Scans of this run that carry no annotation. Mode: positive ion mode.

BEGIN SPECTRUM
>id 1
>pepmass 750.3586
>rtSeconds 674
idx,mz,RelativeIntensity
1,747.8425,7
2,747.6085,6
3,746.8358,7
4,713.3883,5
5,712.3798,14
6,711.3759,57
7,710.3812,43
8,709.3774,100
9,695.3467,9
10,694.3612,5
11,693.3474,5
12,685.3540,5
13,653.3283,7
14,494.5586,4
15,335.2599,4
16,217.1097,4
17,164.9215,4
18,158.9630,9
END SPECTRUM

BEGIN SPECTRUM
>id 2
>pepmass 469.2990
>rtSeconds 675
idx,mz,RelativeIntensity
1,467.5454,65
2,467.4979,28
3,467.3198,42
4,467.2637,37
5,466.8295,24
6,466.5356,28
7,427.2784,29
8,400.0658,31
9,386.2829,26
10,268.0328,26
11,265.9621,90
12,252.8643,31
13,212.2314,28
14,172.1156,100
15,129.9865,25
16,128.1427,24
17,119.0891,29
18,116.0540,71
END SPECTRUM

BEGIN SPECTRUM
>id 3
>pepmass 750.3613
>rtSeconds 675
idx,mz,RelativeIntensity
1,713.3805,10
2,712.3807,23
3,711.4655,8
4,711.3783,60
5,710.3859,45
6,709.3798,100
7,695.3610,8
8,694.3590,10
9,693.3503,11
10,685.3564,8
11,494.5562,8
12,475.9331,7
13,447.9067,7
14,270.9684,7
15,226.9510,9
16,164.9196,10
17,163.1094,6
18,142.9386,14
END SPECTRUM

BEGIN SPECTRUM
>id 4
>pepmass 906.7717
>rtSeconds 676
idx,mz,RelativeIntensity
1,904.5684,28
2,903.5591,23
3,702.8594,15
4,664.3113,11
5,632.2493,20
6,631.2505,15
7,614.2380,12
8,613.2429,16
9,537.2216,14
10,495.5638,18
11,494.5617,100
12,455.3130,11
13,362.9240,21
14,362.8871,10
15,311.2944,9
16,294.9380,9
17,265.9580,12
18,226.9526,38
END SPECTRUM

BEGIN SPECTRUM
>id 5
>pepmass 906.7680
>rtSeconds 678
idx,mz,RelativeIntensity
1,904.5699,26
2,903.5642,31
3,702.8570,13
4,661.2943,18
5,634.8734,19
6,632.2507,31
7,631.2540,30
8,614.2585,13
9,587.2703,16
10,556.2532,13
11,555.2423,17
12,537.2250,19
13,498.8969,17
14,494.5662,100
15,362.9285,18
16,283.2624,15
17,227.9573,12
18,226.9530,42
END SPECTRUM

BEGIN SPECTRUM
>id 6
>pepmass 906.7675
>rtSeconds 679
idx,mz,RelativeIntensity
1,904.5662,14
2,903.5709,12
3,770.8489,18
4,632.2615,21
5,631.2545,32
6,607.2891,14
7,555.2411,12
8,549.3934,14
9,498.9001,13
10,496.5724,13
11,495.5669,19
12,494.5661,100
13,453.8492,12
14,431.9328,12
15,430.9169,28
16,420.3440,12
17,362.9261,60
18,226.9511,47
END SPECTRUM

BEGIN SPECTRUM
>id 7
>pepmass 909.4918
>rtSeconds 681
idx,mz,RelativeIntensity
1,890.5670,3
2,770.8545,5
3,702.8577,5
4,634.8755,3
5,632.2676,3
6,631.2543,6
7,613.2368,4
8,587.2508,5
9,581.2183,4
10,566.8873,4
11,555.2383,3
12,538.2344,4
13,537.2286,7
14,496.5722,9
15,495.5706,35
16,494.5650,100
17,362.9242,4
18,226.9516,11
END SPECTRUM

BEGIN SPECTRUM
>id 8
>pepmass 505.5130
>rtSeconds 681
idx,mz,RelativeIntensity
1,503.5375,68
2,503.4869,42
3,503.2781,71
4,499.3471,42
5,457.2702,86
6,441.2931,100
7,437.2323,90
8,381.1802,43
9,372.9885,39
10,337.1650,51
11,300.9763,38
12,284.3351,40
13,256.2879,45
14,254.2916,45
15,227.1193,46
16,207.0971,49
17,184.8877,45
18,158.9657,39
END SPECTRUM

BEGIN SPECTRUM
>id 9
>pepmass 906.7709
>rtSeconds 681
idx,mz,RelativeIntensity
1,904.5690,27
2,903.6772,8
3,903.5710,23
4,890.5545,9
5,835.9913,8
6,770.8559,8
7,632.2567,21
8,631.2510,28
9,614.2385,11
10,576.2642,8
11,575.2595,9
12,549.3925,8
13,495.5661,16
14,494.5658,100
15,430.9154,22
16,362.9283,20
17,283.2591,9
18,226.9523,32
END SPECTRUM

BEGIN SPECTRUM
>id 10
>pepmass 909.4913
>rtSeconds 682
idx,mz,RelativeIntensity
1,772.5067,4
2,702.8557,5
3,634.8726,5
4,633.2563,5
5,631.2520,17
6,613.2424,8
7,587.2614,8
8,582.2147,5
9,581.2141,9
10,569.2518,4
11,555.2354,10
12,538.2322,7
13,537.2338,5
14,513.2192,5
15,495.5663,24
16,494.5647,100
17,430.9132,4
18,226.9507,17
END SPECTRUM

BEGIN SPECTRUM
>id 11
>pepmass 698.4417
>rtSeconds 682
idx,mz,RelativeIntensity
1,696.6508,28
2,654.9549,15
3,634.8802,14
4,633.4283,14
5,566.8898,43
6,541.8945,13
7,498.8906,35
8,430.9118,30
9,430.2794,14
10,396.9247,17
11,362.9272,32
12,357.1451,18
13,311.2903,36
14,226.9520,100
15,158.9616,23
16,150.1292,17
17,131.1603,15
18,129.9869,14
END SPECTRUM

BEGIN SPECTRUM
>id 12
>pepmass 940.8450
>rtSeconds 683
idx,mz,RelativeIntensity
1,702.8636,16
2,690.8923,10
3,635.8849,12
4,530.8883,9
5,523.5936,24
6,522.5955,34
7,520.4775,20
8,519.4741,38
9,496.5698,16
10,495.5691,76
11,494.5665,100
12,443.3055,9
13,441.2991,9
14,430.9088,10
15,356.3069,9
16,344.7237,10
17,257.9729,9
18,226.9508,36
END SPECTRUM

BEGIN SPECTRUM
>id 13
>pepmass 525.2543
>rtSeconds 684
idx,mz,RelativeIntensity
1,523.6010,44
2,523.2717,2
3,522.7264,2
4,522.5981,100
5,511.3820,2
6,468.5185,2
7,456.3196,2
8,397.1789,2
9,393.2069,2
10,326.3244,2
11,318.8862,2
12,309.1953,2
13,272.3208,2
14,270.3152,5
15,270.2782,2
16,184.8862,2
17,150.1296,4
18,108.0802,3
END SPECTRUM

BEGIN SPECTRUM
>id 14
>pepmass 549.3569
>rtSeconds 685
idx,mz,RelativeIntensity
1,547.5965,22
2,547.2687,14
3,545.4825,14
4,535.4753,12
5,514.4156,14
6,482.2722,13
7,438.8010,12
8,368.9647,12
9,282.3181,13
10,268.2999,19
11,265.9613,21
12,255.2819,13
13,254.2886,23
14,229.1458,13
15,226.9480,18
16,158.9610,16
17,144.9403,20
18,142.9382,100
END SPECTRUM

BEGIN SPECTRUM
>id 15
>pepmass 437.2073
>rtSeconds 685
idx,mz,RelativeIntensity
1,435.2893,92
2,435.2484,34
3,434.7210,24
4,434.4415,19
5,434.2871,100
6,423.3362,28
7,389.7030,25
8,373.1662,24
9,371.1615,52
10,323.1116,25
11,321.8751,21
12,304.6840,21
13,300.9163,25
14,300.0367,33
15,284.0237,22
16,243.2003,27
17,218.1674,28
18,188.9908,22
END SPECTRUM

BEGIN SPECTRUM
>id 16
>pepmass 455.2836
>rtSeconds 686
idx,mz,RelativeIntensity
1,453.2833,65
2,453.2521,64
3,453.2196,71
4,452.2419,100
5,415.1903,64
6,413.2759,65
7,390.2529,64
8,371.1778,60
9,330.1426,60
10,313.1164,64
11,296.0168,57
12,231.0776,60
13,191.0839,62
14,189.0812,86
15,172.1296,73
16,151.1457,76
17,135.0035,78
18,122.0373,89
END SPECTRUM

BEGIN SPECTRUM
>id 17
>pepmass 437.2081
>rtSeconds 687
idx,mz,RelativeIntensity
1,435.3848,46
2,435.2910,72
3,435.2137,47
4,434.2948,100
5,374.2595,31
6,371.1584,44
7,368.9920,30
8,357.1530,34
9,337.1472,30
10,304.9235,31
11,265.9676,35
12,232.9858,39
13,175.9548,32
14,171.0113,28
15,155.0584,34
16,151.1237,29
17,148.8231,33
18,128.0048,38
END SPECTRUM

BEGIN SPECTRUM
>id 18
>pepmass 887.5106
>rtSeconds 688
idx,mz,RelativeIntensity
1,869.5555,5
2,610.2711,22
3,609.2684,60
4,608.2625,15
5,593.2631,6
6,592.2631,30
7,591.2590,100
8,560.2337,9
9,559.2333,29
10,550.2492,7
11,549.2484,23
12,548.2429,10
13,532.2405,11
14,531.2379,33
15,515.2421,6
16,495.5682,6
17,494.5660,5
18,226.9538,5
END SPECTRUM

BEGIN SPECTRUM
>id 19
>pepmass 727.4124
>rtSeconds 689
idx,mz,RelativeIntensity
1,724.6755,35
2,723.5328,56
3,694.0027,29
4,685.4377,48
5,647.4705,31
6,647.4235,30
7,645.4451,32
8,644.4275,39
9,542.3762,30
10,521.2526,29
11,515.8869,29
12,505.8832,30
13,264.1625,28
14,251.1622,30
15,226.9549,100
16,164.9157,29
17,158.9682,29
18,142.9404,49
END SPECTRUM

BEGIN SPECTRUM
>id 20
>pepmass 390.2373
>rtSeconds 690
idx,mz,RelativeIntensity
1,388.2441,57
2,387.2025,87
3,371.1485,81
4,348.0979,68
5,340.1534,74
6,326.3563,76
7,209.1210,70
8,175.0368,100
9,174.9423,92
10,167.0345,87
11,166.0996,96
12,159.0811,68
13,149.0317,81
14,142.9391,87
END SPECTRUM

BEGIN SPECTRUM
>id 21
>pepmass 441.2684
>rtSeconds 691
idx,mz,RelativeIntensity
1,439.4720,88
2,439.2798,36
3,439.1543,50
4,438.7839,41
5,438.5009,51
6,438.4621,78
7,438.2404,100
8,372.1817,56
9,371.2340,44
10,371.1628,78
11,357.1599,36
12,315.1580,43
13,294.2761,41
14,287.1473,36
15,239.9211,32
16,217.0777,38
17,211.0652,37
18,130.1616,35
END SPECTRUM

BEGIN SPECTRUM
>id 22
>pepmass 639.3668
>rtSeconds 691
idx,mz,RelativeIntensity
1,637.5547,51
2,608.8043,37
3,569.9417,40
4,569.3184,56
5,494.2327,37
6,371.1740,44
7,364.9191,45
8,311.2929,100
9,295.9684,39
10,283.2608,95
11,282.3285,37
12,255.2415,41
13,231.1165,35
14,226.9543,44
15,158.9688,76
16,122.0943,44
17,115.1141,38
18,111.1119,35
END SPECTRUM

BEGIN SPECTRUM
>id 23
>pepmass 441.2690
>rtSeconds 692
idx,mz,RelativeIntensity
1,439.4781,38
2,439.2405,93
3,438.7251,34
4,438.4655,58
5,438.2448,61
6,407.2077,27
7,399.2475,34
8,372.1727,36
9,371.1628,100
10,336.2595,31
11,325.0383,26
12,275.1026,28
13,267.0524,31
14,232.0949,28
15,228.2635,28
16,226.9454,34
17,133.0868,31
18,130.1548,27
END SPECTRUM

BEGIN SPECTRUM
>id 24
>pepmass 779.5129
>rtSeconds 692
idx,mz,RelativeIntensity
1,777.4458,36
2,775.8672,37
3,728.0096,30
4,647.4604,88
5,591.7204,33
6,524.3256,38
7,523.3285,100
8,523.2856,31
9,497.3049,56
10,495.5726,46
11,494.5665,86
12,455.3021,41
13,362.9278,32
14,350.2473,40
15,314.2792,30
16,300.9675,28
17,284.3016,28
18,122.0965,62
END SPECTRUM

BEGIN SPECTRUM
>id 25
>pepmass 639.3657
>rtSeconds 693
idx,mz,RelativeIntensity
1,582.5920,74
2,576.3934,64
3,575.1944,61
4,569.3105,85
5,437.8795,62
6,401.9363,93
7,380.1949,57
8,362.9205,86
9,347.1815,73
10,300.9754,64
11,298.9615,58
12,287.1980,56
13,284.2649,56
14,283.2573,100
15,270.9823,64
16,234.1489,58
17,158.9601,89
18,144.0691,58
END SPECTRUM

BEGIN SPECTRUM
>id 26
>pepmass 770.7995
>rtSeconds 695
idx,mz,RelativeIntensity
1,768.5183,25
2,702.8682,43
3,636.8840,18
4,634.8703,68
5,566.8879,34
6,498.8935,44
7,498.7027,15
8,494.5636,23
9,464.8847,18
10,430.9141,51
11,401.9441,15
12,362.9281,49
13,340.3029,24
14,339.2858,22
15,313.2726,17
16,249.8945,22
17,226.9500,100
18,164.9220,16
END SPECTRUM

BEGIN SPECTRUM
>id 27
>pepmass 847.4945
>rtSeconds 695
idx,mz,RelativeIntensity
1,845.6002,15
2,845.5078,14
3,843.6331,14
4,800.6749,14
5,781.5645,16
6,780.5663,62
7,779.5657,100
8,651.8519,12
9,647.4620,16
10,523.3196,21
11,497.3393,11
12,494.5658,12
13,455.2767,11
14,427.2836,18
15,255.2632,11
16,226.9505,19
17,164.9245,12
18,158.9615,15
END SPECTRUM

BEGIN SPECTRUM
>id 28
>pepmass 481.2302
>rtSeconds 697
idx,mz,RelativeIntensity
1,479.2559,18
2,479.1857,15
3,478.4740,23
4,478.2871,16
5,442.2958,24
6,441.2964,100
7,439.3190,17
8,433.3238,15
9,426.4291,17
10,416.9930,20
11,296.3322,19
12,288.9651,15
13,258.1109,16
14,198.9906,16
15,151.0309,18
16,143.0346,16
17,123.1170,15
18,109.1033,18
END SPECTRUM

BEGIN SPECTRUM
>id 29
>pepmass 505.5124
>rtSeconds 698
idx,mz,RelativeIntensity
1,503.3558,96
2,499.1297,62
3,476.2996,65
4,459.2193,99
5,457.2826,56
6,441.2904,97
7,437.2352,69
8,401.4696,62
9,368.9519,60
10,272.9648,55
11,244.7510,68
12,233.0844,68
13,226.9606,100
14,189.1411,55
15,184.8929,66
16,165.0141,57
17,150.1296,56
18,129.9892,60
END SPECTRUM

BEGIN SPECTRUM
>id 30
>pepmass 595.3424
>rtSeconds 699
idx,mz,RelativeIntensity
1,593.6102,44
2,593.2740,47
3,592.3961,43
4,570.3986,72
5,530.5218,53
6,523.3042,46
7,466.5302,48
8,462.9308,60
9,362.9262,70
10,351.8658,50
11,339.2882,48
12,314.2794,42
13,313.2863,55
14,294.9357,45
15,254.2913,43
16,226.9726,42
17,158.9633,100
18,142.9368,42
END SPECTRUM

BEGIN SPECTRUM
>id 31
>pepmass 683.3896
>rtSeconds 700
idx,mz,RelativeIntensity
1,681.4575,39
2,679.4474,47
3,619.3625,42
4,543.6884,35
5,492.7605,55
6,481.2588,40
7,385.9436,43
8,337.1357,37
9,331.2023,35
10,305.1558,48
11,298.2804,36
12,287.2350,39
13,235.0968,34
14,232.9100,99
15,219.1703,43
16,164.9187,100
17,158.9644,44
18,136.1131,34
END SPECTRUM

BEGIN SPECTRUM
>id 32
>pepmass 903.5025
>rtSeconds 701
idx,mz,RelativeIntensity
1,901.7094,27
2,770.8572,39
3,702.8677,25
4,634.8811,44
5,631.2484,100
6,606.2846,27
7,587.2642,39
8,581.2131,85
9,571.2233,29
10,555.2379,34
11,537.2258,89
12,520.2471,26
13,495.5667,57
14,494.5632,73
15,482.5263,24
16,362.9211,27
17,294.9419,32
18,226.9515,73
END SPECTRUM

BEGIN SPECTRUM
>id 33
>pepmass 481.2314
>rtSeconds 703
idx,mz,RelativeIntensity
1,479.3461,21
2,479.2406,32
3,461.2868,21
4,449.2321,20
5,442.2934,25
6,441.2960,100
7,411.1317,17
8,407.2148,29
9,343.8625,17
10,314.0915,18
11,312.0867,21
12,293.1365,18
13,283.2918,21
14,282.3180,23
15,278.0143,18
16,254.2807,19
17,205.1510,19
18,130.1545,18
END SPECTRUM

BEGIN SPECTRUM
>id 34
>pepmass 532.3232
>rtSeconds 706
idx,mz,RelativeIntensity
1,530.3764,38
2,529.8008,58
3,529.4069,84
4,529.3228,60
5,475.2958,30
6,464.8929,32
7,342.2740,34
8,320.1446,30
9,300.9635,36
10,276.0503,33
11,264.9358,31
12,243.9386,32
13,226.9525,100
14,191.1053,33
15,186.9792,34
16,158.9675,32
17,142.1500,36
18,122.0964,31
END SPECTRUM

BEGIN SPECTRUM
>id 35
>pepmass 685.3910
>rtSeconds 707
idx,mz,RelativeIntensity
1,683.6432,8
2,683.4295,100
3,682.4493,8
4,621.1569,8
5,617.3753,12
6,494.5644,11
7,478.8869,9
8,448.8872,8
9,379.9141,11
10,362.9271,19
11,271.1297,8
12,271.0772,9
13,265.9622,8
14,232.9078,29
15,188.1050,8
16,164.9208,20
17,158.9654,15
18,155.0706,9
END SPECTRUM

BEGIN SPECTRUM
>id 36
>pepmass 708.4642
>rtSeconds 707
idx,mz,RelativeIntensity
1,706.5276,23
2,704.7812,15
3,664.4537,93
4,663.4557,100
5,608.3858,22
6,607.3887,34
7,552.3334,40
8,551.3286,56
9,496.2693,39
10,495.2657,97
11,440.2097,16
12,439.2072,24
13,383.1469,15
14,372.1741,18
15,311.9268,14
16,265.9600,17
17,226.9504,16
18,158.9651,30
END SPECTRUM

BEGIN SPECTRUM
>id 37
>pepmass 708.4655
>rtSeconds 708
idx,mz,RelativeIntensity
1,705.5045,4
2,665.4582,7
3,664.4542,29
4,663.4547,57
5,609.3962,4
6,608.3922,17
7,607.3887,25
8,552.3392,14
9,551.3306,43
10,497.2721,6
11,496.2679,32
12,495.2660,100
13,440.2051,6
14,439.2018,21
15,383.1426,9
16,265.9588,5
17,226.9499,12
18,158.9633,10
END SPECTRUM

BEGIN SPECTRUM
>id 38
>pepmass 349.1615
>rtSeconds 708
idx,mz,RelativeIntensity
1,347.2472,63
2,347.1812,54
3,324.0063,75
4,309.2338,57
5,266.1819,63
6,235.0453,57
7,225.0341,76
8,222.1061,62
9,203.1045,59
10,197.2118,100
11,160.1399,86
12,142.1220,59
13,105.0691,65
END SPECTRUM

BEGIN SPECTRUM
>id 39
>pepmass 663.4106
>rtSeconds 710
idx,mz,RelativeIntensity
1,633.3138,9
2,608.3973,20
3,607.3952,32
4,595.3952,14
5,551.3304,19
6,525.2867,14
7,496.2660,47
8,495.2656,100
9,440.2062,25
10,439.2039,67
11,403.3382,9
12,384.1636,8
13,383.1375,31
14,327.0799,14
15,251.0522,9
16,226.9508,16
17,184.8876,9
18,107.9658,9
END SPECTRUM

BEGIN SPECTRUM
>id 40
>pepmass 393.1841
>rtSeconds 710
idx,mz,RelativeIntensity
1,391.2581,56
2,391.1458,50
3,390.2747,100
4,390.1861,41
5,323.0470,45
6,302.2570,51
7,265.9579,55
8,261.1634,74
9,226.9427,99
10,167.0322,42
11,158.9648,45
12,157.1445,50
END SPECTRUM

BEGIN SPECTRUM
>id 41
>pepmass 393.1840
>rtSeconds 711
idx,mz,RelativeIntensity
1,391.2247,40
2,391.1841,100
3,390.1510,44
4,374.9944,56
5,363.1923,54
6,331.1489,52
7,327.2025,52
8,320.1493,61
9,317.1546,48
10,276.1637,42
11,226.9536,62
12,205.0920,49
13,172.1141,48
14,163.1153,52
15,159.9637,44
16,149.0272,51
17,133.1027,48
18,90.9862,68
END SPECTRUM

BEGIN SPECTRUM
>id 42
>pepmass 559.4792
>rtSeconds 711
idx,mz,RelativeIntensity
1,557.4476,100
2,555.3008,48
3,528.3017,57
4,515.3373,47
5,411.1697,53
6,362.9231,53
7,357.1512,51
8,353.0507,48
9,352.8955,63
10,350.8889,67
11,304.9863,47
12,226.9557,84
13,218.9147,48
14,200.8647,52
15,174.0121,61
16,158.0140,54
17,135.0036,47
18,125.1102,66
END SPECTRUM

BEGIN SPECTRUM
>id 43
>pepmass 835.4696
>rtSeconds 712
idx,mz,RelativeIntensity
1,703.8691,4
2,702.8679,7
3,686.4336,9
4,685.4504,5
5,566.8851,12
6,430.9152,4
7,355.0679,4
8,294.9341,4
9,281.0633,4
10,265.9646,4
11,226.9939,4
12,226.9525,19
13,207.0345,4
14,176.1443,8
15,175.1210,5
16,174.0842,15
17,173.0791,100
18,158.9633,4
END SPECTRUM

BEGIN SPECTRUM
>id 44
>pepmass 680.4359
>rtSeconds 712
idx,mz,RelativeIntensity
1,677.4265,5
2,666.4641,8
3,665.4633,16
4,664.4544,40
5,663.4560,96
6,608.3940,5
7,607.3911,8
8,552.3289,16
9,551.3279,44
10,496.2696,25
11,495.2658,100
12,441.2104,6
13,440.2085,19
14,439.2029,31
15,383.1393,9
16,327.0729,5
17,164.9223,8
18,158.9660,6
END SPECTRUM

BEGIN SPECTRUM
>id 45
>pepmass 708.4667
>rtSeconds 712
idx,mz,RelativeIntensity
1,666.4616,2
2,665.4573,6
3,664.4564,26
4,663.4520,55
5,608.3954,7
6,607.3897,16
7,553.3312,4
8,552.3306,14
9,551.3273,46
10,498.2728,2
11,497.2717,5
12,496.2690,26
13,495.2665,100
14,440.2037,5
15,439.2020,19
16,384.1440,2
17,383.1405,3
18,226.9541,2
END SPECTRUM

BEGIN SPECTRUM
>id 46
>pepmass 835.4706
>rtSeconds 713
idx,mz,RelativeIntensity
1,832.5309,4
2,772.4676,4
3,702.8594,8
4,686.4400,4
5,634.8792,5
6,566.8881,4
7,430.9182,10
8,362.9254,6
9,355.0649,5
10,311.2488,4
11,286.9788,3
12,281.0560,6
13,226.9526,23
14,175.1241,13
15,174.0843,13
16,173.0786,100
17,158.9634,5
18,158.1243,5
END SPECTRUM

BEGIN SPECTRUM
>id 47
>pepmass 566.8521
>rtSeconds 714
idx,mz,RelativeIntensity
1,565.3017,8
2,564.6180,8
3,564.5029,9
4,564.3659,16
5,563.8534,12
6,563.3511,14
7,534.3282,8
8,529.3304,8
9,485.3497,8
10,434.2929,8
11,431.9174,11
12,430.9130,67
13,364.9309,9
14,362.9265,68
15,294.9372,36
16,227.9514,11
17,226.9516,100
18,158.9648,35
END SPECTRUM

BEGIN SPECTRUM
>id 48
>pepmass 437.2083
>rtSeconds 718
idx,mz,RelativeIntensity
1,435.2851,58
2,434.2878,100
3,434.2464,31
4,406.2557,43
5,375.2712,26
6,371.1657,55
7,368.3900,29
8,358.1454,24
9,320.8606,39
10,305.1727,25
11,265.9664,27
12,255.9149,24
13,233.0595,27
14,216.9249,24
15,184.8869,26
16,168.0775,26
17,132.9828,25
18,98.9847,29
END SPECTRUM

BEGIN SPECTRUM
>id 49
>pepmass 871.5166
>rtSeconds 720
idx,mz,RelativeIntensity
1,869.6718,10
2,869.5617,10
3,712.7280,10
4,596.2916,10
5,594.2760,25
6,593.2730,100
7,592.2622,31
8,534.2603,27
9,533.2538,41
10,494.5635,12
11,441.2976,13
12,431.9071,10
13,430.9132,17
14,381.1343,10
15,362.9331,10
16,333.9497,10
17,226.9525,32
18,150.1245,12
END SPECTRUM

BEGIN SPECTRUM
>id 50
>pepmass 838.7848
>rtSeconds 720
idx,mz,RelativeIntensity
1,837.1933,21
2,835.6592,10
3,834.6606,8
4,771.4808,16
5,770.8597,8
6,745.8529,8
7,702.8589,20
8,634.8783,14
9,566.8917,39
10,564.5101,8
11,498.9104,12
12,430.9137,24
13,362.9251,20
14,234.9016,8
15,226.9497,100
16,222.0938,8
17,173.0784,21
18,158.9630,17
END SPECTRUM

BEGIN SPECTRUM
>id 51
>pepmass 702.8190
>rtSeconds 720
idx,mz,RelativeIntensity
1,699.4182,7
2,699.1972,7
3,566.8764,9
4,498.9060,18
5,495.2648,10
6,435.2968,7
7,432.9127,7
8,430.9145,100
9,362.9230,11
10,336.1863,8
11,291.2286,9
12,226.9525,64
13,225.7866,9
14,191.9345,9
15,158.9650,38
16,155.0359,8
17,148.1196,8
18,130.1620,9
END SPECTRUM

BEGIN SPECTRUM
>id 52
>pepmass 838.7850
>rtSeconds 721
idx,mz,RelativeIntensity
1,836.5735,27
2,835.6625,15
3,771.4824,16
4,770.8425,14
5,702.8909,18
6,702.8536,26
7,634.8770,27
8,566.8901,44
9,515.9010,13
10,498.8983,16
11,430.9172,50
12,362.9252,21
13,270.9858,14
14,226.9996,16
15,226.9518,100
16,173.0777,20
17,158.9626,20
18,135.0012,26
END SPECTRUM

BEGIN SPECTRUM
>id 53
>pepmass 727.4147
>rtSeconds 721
idx,mz,RelativeIntensity
1,725.6527,8
2,725.3547,8
3,724.4224,7
4,724.0047,7
5,723.5335,9
6,687.4440,20
7,686.4371,65
8,685.4352,100
9,657.5707,7
10,657.3513,11
11,651.4459,7
12,641.3923,7
13,592.8110,8
14,524.8624,7
15,507.0034,8
16,488.8946,7
17,226.9537,7
18,205.0404,7
END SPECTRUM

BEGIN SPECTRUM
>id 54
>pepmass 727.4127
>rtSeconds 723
idx,mz,RelativeIntensity
1,725.6272,5
2,725.5731,5
3,725.4542,8
4,688.4454,5
5,687.4454,13
6,686.4348,32
7,685.4349,100
8,685.3466,5
9,592.8281,6
10,592.3582,5
11,439.1721,5
12,430.9242,5
13,388.2647,5
14,369.2612,6
15,283.1076,5
16,270.9816,6
17,226.9551,11
18,108.0701,6
END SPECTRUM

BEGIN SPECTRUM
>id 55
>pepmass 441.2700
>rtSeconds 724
idx,mz,RelativeIntensity
1,439.3425,34
2,439.2784,33
3,438.2406,100
4,434.2460,20
5,401.0218,23
6,373.2758,20
7,373.1505,34
8,372.1736,21
9,371.1641,68
10,315.1548,48
11,302.9585,23
12,286.3124,34
13,234.9919,20
14,226.9538,26
15,161.1329,20
16,141.0463,22
17,135.0029,23
18,132.9873,20
END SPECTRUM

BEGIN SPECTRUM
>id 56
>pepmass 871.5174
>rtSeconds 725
idx,mz,RelativeIntensity
1,869.5629,5
2,868.6685,3
3,702.8590,3
4,595.2772,8
5,594.2772,49
6,593.2753,100
7,592.2673,41
8,566.8890,6
9,535.2614,7
10,534.2578,24
11,533.2542,51
12,455.3121,3
13,455.2734,4
14,447.8929,3
15,441.2921,4
16,430.9157,8
17,362.9207,3
18,226.9502,15
END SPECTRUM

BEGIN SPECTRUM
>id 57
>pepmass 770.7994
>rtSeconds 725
idx,mz,RelativeIntensity
1,711.6982,12
2,702.8732,12
3,670.5962,13
4,634.8681,32
5,566.8885,22
6,531.8608,12
7,503.8221,12
8,498.9022,16
9,432.0687,11
10,430.9552,11
11,430.9162,12
12,362.9218,37
13,294.9421,18
14,232.9416,11
15,228.9526,25
16,226.9522,100
17,158.9634,19
18,108.0823,27
END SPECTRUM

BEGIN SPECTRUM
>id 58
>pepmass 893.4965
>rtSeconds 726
idx,mz,RelativeIntensity
1,890.5850,11
2,889.7690,10
3,741.8532,13
4,675.3406,10
5,615.2581,14
6,583.2120,11
7,542.2437,13
8,541.2491,11
9,540.9728,14
10,540.2446,52
11,539.2421,100
12,516.9409,10
13,494.5609,13
14,472.9307,10
15,362.9131,10
16,265.9665,10
17,228.2695,11
18,226.9545,29
END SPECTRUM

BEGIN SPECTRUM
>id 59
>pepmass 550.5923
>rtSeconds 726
idx,mz,RelativeIntensity
1,547.5850,70
2,523.5635,31
3,511.3140,38
4,492.5448,37
5,481.2562,100
6,465.5479,32
7,465.2519,34
8,464.9195,34
9,464.5133,48
10,429.2893,32
11,298.3413,66
12,278.9848,32
13,256.9671,34
14,226.9545,85
15,181.9523,33
16,150.1295,34
17,142.9385,82
18,137.1181,38
END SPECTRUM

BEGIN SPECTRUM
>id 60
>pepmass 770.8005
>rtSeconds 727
idx,mz,RelativeIntensity
1,745.3926,6
2,634.8757,24
3,628.5652,6
4,567.9019,10
5,566.8919,17
6,502.8795,6
7,500.8847,6
8,499.9161,8
9,498.9025,17
10,498.6856,7
11,441.2931,6
12,432.9261,6
13,430.9162,29
14,362.9255,19
15,294.9509,7
16,226.9515,100
17,175.9522,6
18,158.9641,17
END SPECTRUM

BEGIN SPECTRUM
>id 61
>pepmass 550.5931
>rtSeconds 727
idx,mz,RelativeIntensity
1,548.6011,44
2,548.3771,33
3,547.5963,44
4,547.3397,25
5,512.9450,21
6,502.5729,23
7,483.5458,24
8,481.2617,60
9,465.2345,24
10,396.4259,23
11,307.2110,25
12,285.3062,26
13,268.2933,31
14,231.1987,22
15,226.9504,25
16,175.1190,23
17,142.9393,100
18,120.9866,20
END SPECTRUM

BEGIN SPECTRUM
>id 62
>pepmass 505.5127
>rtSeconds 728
idx,mz,RelativeIntensity
1,503.2888,66
2,457.2741,61
3,456.9255,42
4,441.2934,100
5,437.2327,93
6,333.2155,44
7,282.9776,38
8,273.1651,39
9,254.2847,39
10,253.8755,39
11,248.1310,39
12,226.2504,78
13,184.8927,43
14,168.0030,41
15,163.0056,39
16,150.1294,41
17,139.0754,41
18,130.1571,44
END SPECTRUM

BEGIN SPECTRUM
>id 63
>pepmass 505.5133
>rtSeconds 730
idx,mz,RelativeIntensity
1,503.2878,71
2,502.8386,56
3,496.3045,52
4,475.2911,57
5,457.2763,49
6,441.2965,55
7,437.2284,96
8,434.2006,49
9,386.3379,52
10,377.2043,49
11,371.1584,78
12,362.9291,58
13,304.9606,52
14,303.1354,49
15,254.2802,100
16,227.1248,53
17,226.9496,55
18,151.1256,54
END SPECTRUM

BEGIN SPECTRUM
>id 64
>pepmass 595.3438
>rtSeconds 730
idx,mz,RelativeIntensity
1,593.6812,75
2,593.5041,78
3,428.9089,71
4,327.1435,71
5,312.3199,79
6,311.9402,71
7,303.1460,100
8,294.9417,71
9,283.3165,83
10,271.0799,78
11,265.9634,71
12,259.0570,89
13,255.2944,73
14,254.2812,75
15,242.9262,79
16,226.9494,100
17,216.9249,83
18,214.1143,84
END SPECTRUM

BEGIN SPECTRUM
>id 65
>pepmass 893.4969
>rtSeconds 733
idx,mz,RelativeIntensity
1,756.7990,2
2,690.8798,3
3,657.2978,2
4,615.2504,6
5,614.2465,3
6,583.2260,2
7,570.2574,2
8,556.2383,3
9,555.3122,2
10,541.2441,14
11,540.2422,35
12,539.3636,2
13,539.2395,100
14,538.2288,3
15,495.5701,2
16,268.9621,2
17,265.9633,2
18,226.9492,3
END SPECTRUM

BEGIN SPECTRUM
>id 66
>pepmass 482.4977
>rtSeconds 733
idx,mz,RelativeIntensity
1,480.5441,48
2,478.3936,37
3,470.2067,43
4,462.4284,39
5,442.3871,46
6,441.2914,100
7,441.2451,45
8,387.8569,46
9,350.3022,43
10,343.1246,39
11,328.3646,46
12,295.1538,42
13,283.1778,36
14,258.2779,43
15,256.3032,38
16,254.2914,67
17,131.1576,36
18,130.1590,40
END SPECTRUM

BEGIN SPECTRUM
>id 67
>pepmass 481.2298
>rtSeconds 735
idx,mz,RelativeIntensity
1,478.3844,28
2,478.2712,29
3,464.5101,31
4,444.2260,29
5,441.2914,100
6,434.2455,28
7,414.2722,28
8,413.2661,34
9,397.1888,28
10,343.1132,28
11,265.9597,28
12,262.0408,30
13,258.8869,30
14,258.2796,30
15,257.2820,43
16,243.9380,56
17,228.2355,39
18,213.0670,34
END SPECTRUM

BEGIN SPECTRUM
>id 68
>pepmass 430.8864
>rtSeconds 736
idx,mz,RelativeIntensity
1,429.3181,20
2,429.2536,7
3,429.2299,8
4,428.3649,6
5,375.1661,5
6,368.2332,6
7,343.1653,5
8,324.2594,7
9,315.2952,6
10,312.2988,6
11,311.2962,9
12,295.0031,5
13,261.0498,6
14,226.9517,100
15,215.0792,7
16,176.9745,5
17,161.0164,5
18,158.9644,28
END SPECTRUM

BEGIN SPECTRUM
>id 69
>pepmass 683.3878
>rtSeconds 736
idx,mz,RelativeIntensity
1,681.6044,100
2,681.4099,25
3,681.2161,19
4,679.5653,31
5,664.4573,18
6,549.3632,20
7,495.2675,19
8,395.1494,21
9,379.9390,22
10,375.1738,17
11,337.8589,18
12,275.1118,17
13,265.9731,17
14,265.1331,17
15,150.1227,23
16,133.9806,17
17,111.0781,22
18,95.0876,22
END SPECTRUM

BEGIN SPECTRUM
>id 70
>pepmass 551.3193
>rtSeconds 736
idx,mz,RelativeIntensity
1,549.3083,77
2,548.6039,83
3,548.3486,59
4,544.9223,44
5,540.8280,44
6,521.6104,53
7,513.4162,44
8,507.1137,45
9,481.2556,100
10,317.9297,44
11,304.9848,45
12,298.3439,49
13,282.3084,94
14,254.2895,43
15,240.2628,47
16,226.9510,46
17,215.0822,45
18,142.9554,44
END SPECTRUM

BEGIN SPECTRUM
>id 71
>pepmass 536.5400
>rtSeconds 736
idx,mz,RelativeIntensity
1,534.5718,47
2,533.5753,48
3,512.0012,46
4,503.1107,43
5,492.5487,100
6,492.3399,49
7,471.8005,46
8,317.9227,43
9,312.1651,56
10,285.2949,45
11,284.2975,43
12,282.3212,46
13,268.0086,44
14,265.9620,59
15,256.2523,42
16,254.2852,56
17,152.1131,58
18,109.0238,43
END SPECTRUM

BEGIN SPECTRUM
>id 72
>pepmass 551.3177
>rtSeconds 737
idx,mz,RelativeIntensity
1,549.3375,84
2,548.5872,100
3,548.5358,56
4,520.5746,63
5,518.3409,74
6,481.3211,64
7,481.2666,85
8,464.5087,52
9,418.9174,60
10,418.7260,53
11,309.7032,54
12,298.3488,91
13,282.3192,52
14,269.3049,51
15,254.2849,56
16,243.9395,60
17,239.0871,56
18,151.1312,58
END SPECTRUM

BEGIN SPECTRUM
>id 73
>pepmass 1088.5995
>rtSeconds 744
idx,mz,RelativeIntensity
1,1084.8047,9
2,1059.7898,7
3,1023.8138,7
4,732.8202,9
5,719.8650,10
6,657.5262,8
7,615.2460,9
8,539.2388,15
9,498.8908,12
10,430.9155,10
11,422.3177,8
12,362.9249,12
13,333.9545,7
14,309.9592,9
15,226.9526,17
16,218.1075,23
17,217.1046,100
18,150.1275,7
END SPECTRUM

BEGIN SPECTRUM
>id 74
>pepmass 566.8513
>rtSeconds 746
idx,mz,RelativeIntensity
1,565.3305,9
2,564.6009,10
3,563.3914,14
4,507.1243,6
5,498.9022,16
6,497.2751,7
7,480.3145,6
8,447.9078,6
9,431.9183,19
10,430.9129,100
11,363.9322,12
12,362.9259,78
13,294.9388,32
14,294.3194,6
15,268.3081,7
16,226.9509,76
17,204.9169,8
18,158.9641,28
END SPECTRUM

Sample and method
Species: Cyanobacteria
Mass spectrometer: maXis
Preparation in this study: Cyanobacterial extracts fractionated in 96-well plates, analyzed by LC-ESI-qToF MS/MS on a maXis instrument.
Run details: method: LC-ESI-qToF MS/MS, maXis
Data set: Cyanobacteria
Accession: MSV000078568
